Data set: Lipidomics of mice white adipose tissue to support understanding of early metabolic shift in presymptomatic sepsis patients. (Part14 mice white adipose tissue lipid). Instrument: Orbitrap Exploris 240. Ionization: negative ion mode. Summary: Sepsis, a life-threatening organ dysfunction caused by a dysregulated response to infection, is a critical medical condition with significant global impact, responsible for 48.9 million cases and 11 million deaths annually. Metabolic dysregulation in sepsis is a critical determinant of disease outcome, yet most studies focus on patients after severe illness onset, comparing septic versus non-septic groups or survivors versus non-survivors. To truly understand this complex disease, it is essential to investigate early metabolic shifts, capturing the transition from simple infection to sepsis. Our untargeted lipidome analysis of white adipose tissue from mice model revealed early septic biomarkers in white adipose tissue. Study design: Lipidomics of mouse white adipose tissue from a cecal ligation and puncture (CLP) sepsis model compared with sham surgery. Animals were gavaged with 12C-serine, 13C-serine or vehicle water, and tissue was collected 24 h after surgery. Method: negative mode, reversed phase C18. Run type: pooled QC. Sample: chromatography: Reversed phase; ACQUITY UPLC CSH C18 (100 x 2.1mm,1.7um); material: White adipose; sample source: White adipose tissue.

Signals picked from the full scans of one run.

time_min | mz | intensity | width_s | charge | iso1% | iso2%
6.41 | 618.450 | 5.7e5 | 7 | 1 | 48 | 16
6.41 | 1102.067 | 4.1e5 | 6 | 1 | 102 | -
6.41 | 221.842 | 3.1e5 | 5 | - | - | -
6.42 | 962.077 | 1.8e6 | 9 | - | - | -
6.42 | 206.973 | 1.5e6 | 8 | - | - | -
6.42 | 219.845 | 4.3e5 | 7 | - | - | -
6.42 | 235.926 | 3.5e5 | 8 | - | - | -
6.42 | 902.114 | 3.3e5 | 7 | 1 | 62 | 57
6.42 | 210.950 | 2.8e5 | 8 | - | - | -
6.43 | 954.048 | 2.0e6 | 9 | - | - | -
6.43 | 769.149 | 7.2e5 | 4 | 1 | 55 | -
6.43 | 788.073 | 6.6e5 | 4 | 1 | 67 | 70
6.43 | 778.044 | 5.9e5 | 4 | 1 | 62 | 106
6.43 | 892.085 | 4.2e5 | 6 | 1 | 82 | 96
6.43 | 782.039 | 3.2e5 | 3 | - | - | -
6.43 | 1094.037 | 2.9e5 | 7 | - | - | -
6.43 | 992.051 | 2.9e5 | 8 | - | - | -
6.43 | 1083.148 | 2.8e5 | 7 | 1 | 80 | 76
6.44 | 942.022 | 8.3e5 | 11 | - | - | -
6.45 | 873.160 | 3.3e5 | 7 | - | - | -
6.46 | 744.496 | 7.4e5 | 12 | 1 | 51 | -
6.47 | 826.100 | 9.6e5 | 10 | 1 | 69 | -
6.47 | 807.043 | 4.2e5 | 2 | - | - | -
6.48 | 757.172 | 1.1e6 | 8 | 1 | 60 | -
6.48 | 754.179 | 5.6e5 | 3 | - | - | -
6.48 | 777.063 | 3.5e5 | 3 | - | - | -
6.49 | 773.068 | 1.6e6 | 10 | - | - | -
6.49 | 842.146 | 1.1e6 | 10 | - | - | -
6.49 | 841.071 | 7.7e5 | 9 | - | - | -
6.49 | 955.120 | 5.7e5 | 4 | - | - | -
6.50 | 816.071 | 1.4e6 | 6 | 1 | 66 | -
6.50 | 783.099 | 8.2e5 | 9 | - | - | -
6.50 | 768.190 | 4.1e5 | 3 | - | - | -
6.51 | 755.173 | 2.7e6 | 9 | 1 | 59 | -
6.51 | 729.220 | 5.5e5 | 4 | - | - | -
6.52 | 661.108 | 3.0e6 | 7 | 1 | 63 | 55
6.52 | 567.089 | 2.1e6 | 8 | - | - | -
6.52 | 1420.262 | 1.7e6 | 5 | - | - | -
6.52 | 594.042 | 1.7e6 | 5 | - | - | -
6.52 | 879.076 | 1.1e6 | 8 | - | - | -
6.52 | 525.076 | 5.6e5 | 5 | - | - | -
6.53 | 751.158 | 2.0e6 | 7 | 1 | 57 | 54
6.53 | 568.088 | 1.5e6 | 6 | 1 | 48 | -
6.53 | 775.066 | 1.3e6 | 10 | - | - | -
6.53 | 201.071 | 1.2e6 | 6 | - | - | -
6.53 | 878.076 | 9.7e5 | 10 | - | - | -
6.53 | 771.144 | 9.5e5 | 8 | - | - | -
6.53 | 843.147 | 9.2e5 | 10 | - | - | -
6.53 | 842.071 | 8.0e5 | 5 | - | - | -
6.53 | 766.096 | 7.5e5 | 6 | - | - | -
6.53 | 781.068 | 6.8e5 | 4 | - | - | -
6.53 | 833.042 | 6.3e5 | 5 | - | - | -
6.55 | 1421.263 | 2.8e6 | 6 | 1 | 98 | 63
6.55 | 611.132 | 2.2e6 | 8 | 1 | 55 | 40
6.55 | 774.069 | 1.4e6 | 10 | - | - | -
6.55 | 896.082 | 1.2e6 | 6 | 1 | 74 | -
6.55 | 831.044 | 1.0e6 | 5 | - | - | -
6.55 | 834.117 | 8.0e5 | 6 | - | - | -
6.55 | 1426.262 | 7.9e5 | 5 | - | - | -
6.55 | 806.041 | 7.7e5 | 6 | - | - | -
6.55 | 868.047 | 7.2e5 | 10 | 1 | 87 | 107
6.56 | 800.544 | 2.4e6 | 7 | 1 | 51 | -
6.56 | 832.092 | 1.8e6 | 11 | - | - | -
6.56 | 203.074 | 1.6e6 | 6 | - | - | -
6.56 | 227.492 | 7.2e5 | 7 | - | - | -
6.56 | 804.144 | 6.0e5 | 9 | - | - | -
6.56 | 657.139 | 5.3e5 | 6 | - | - | -
6.56 | 767.132 | 5.1e5 | 6 | - | - | -
6.57 | 740.546 | 1.8e6 | 7 | 1 | 74 | -
6.57 | 776.067 | 9.2e5 | 9 | - | - | -
6.57 | 242.943 | 5.0e5 | 53 | - | - | -
6.57 | 844.148 | 4.8e5 | 11 | - | - | -
6.60 | 805.104 | 2.8e6 | 21 | 1 | 52 | 32
6.60 | 849.110 | 1.3e6 | 7 | - | - | -
6.60 | 850.113 | 1.2e6 | 7 | 1 | 80 | -
6.60 | 745.138 | 5.8e5 | 4 | - | - | -
6.60 | 1028.048 | 5.1e5 | 5 | - | - | -
6.61 | 875.145 | 6.6e5 | 19 | 1 | 81 | -
6.61 | 591.199 | 3.2e5 | 6 | - | - | -
6.61 | 823.115 | 3.1e5 | 3 | - | - | -
6.62 | 550.182 | 2.1e6 | 5 | 1 | 28 | -
6.62 | 569.194 | 5.8e5 | 5 | - | - | -
6.62 | 592.194 | 5.4e5 | 5 | - | - | -
6.62 | 215.868 | 5.2e5 | 7 | - | - | -
6.62 | 544.193 | 4.2e5 | 5 | - | - | -
6.62 | 440.889 | 3.5e5 | 5 | - | - | -
6.62 | 571.193 | 3.0e5 | 4 | - | - | -
6.63 | 556.218 | 1.5e6 | 5 | 1 | 38 | 65
6.63 | 600.224 | 6.1e5 | 5 | - | - | -
6.63 | 547.322 | 4.5e5 | 5 | 1 | 36 | -
6.63 | 602.222 | 3.5e5 | 3 | - | - | -
6.64 | 591.330 | 7.4e5 | 5 | 1 | 34 | -
6.64 | 821.115 | 3.8e5 | 5 | - | - | -
6.65 | 239.949 | 3.3e5 | 14 | - | - | -
6.67 | 953.121 | 2.2e6 | 7 | 1 | 82 | 80
6.67 | 877.126 | 1.7e6 | 7 | - | - | -
6.67 | 221.025 | 5.7e5 | 16 | - | - | -
6.68 | 313.078 | 2.7e6 | 11 | 1 | 21 | 17
6.68 | 879.214 | 2.5e6 | 11 | - | - | -
6.68 | 976.132 | 1.8e6 | 10 | 1 | 87 | 65
